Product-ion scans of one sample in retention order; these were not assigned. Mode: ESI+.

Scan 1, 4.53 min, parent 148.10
strong (>30%): 65.94 102.96 148.04
medium (5-30%): 51.02 61.93

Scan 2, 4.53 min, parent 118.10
strong (>30%): 55.93 58.06 71.93 72.94 118.09
medium (5-30%): 59.07 89.94
weak (<5%): 56.94 59.93

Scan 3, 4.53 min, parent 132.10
strong (>30%): 90.90
medium (5-30%): 55.93 71.93 72.93 72.94 113.96 131.93
weak (<5%): 73.94 90.94 118.91

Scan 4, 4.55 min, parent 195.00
strong (>30%): 121.08 149.08 195.10
medium (5-30%): 93.06 135.04 163.07 177.07

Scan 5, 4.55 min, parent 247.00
strong (>30%): 246.87 246.95 247.04 247.11 247.38
medium (5-30%): 205.99 247.13

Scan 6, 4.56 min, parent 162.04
strong (>30%): 73.03 116.07 162.08
medium (5-30%): 57.94 70.06 84.96 98.96 116.06
weak (<5%): 144.07

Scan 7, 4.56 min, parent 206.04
strong (>30%): 160.10

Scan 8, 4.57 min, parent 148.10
strong (>30%): 55.93 72.93 88.91

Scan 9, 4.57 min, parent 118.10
strong (>30%): 58.06 59.07 71.93 72.94 118.09
medium (5-30%): 55.93 59.93 76.93 76.93 89.94

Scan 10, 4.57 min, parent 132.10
strong (>30%): 72.94 90.90
medium (5-30%): 55.93 62.93 71.93 73.94 90.94 113.96 131.93
weak (<5%): 89.94

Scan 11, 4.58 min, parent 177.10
strong (>30%): 55.93 72.94 96.96 117.94 135.92 158.96
medium (5-30%): 94.90 124.96 128.95 177.10

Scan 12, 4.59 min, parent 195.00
strong (>30%): 149.08 163.08 195.10 195.11
medium (5-30%): 89.06 121.08 135.04 195.06 195.14

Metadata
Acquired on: ABI Sciex 5600 TripleTOF
Run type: standard
Sample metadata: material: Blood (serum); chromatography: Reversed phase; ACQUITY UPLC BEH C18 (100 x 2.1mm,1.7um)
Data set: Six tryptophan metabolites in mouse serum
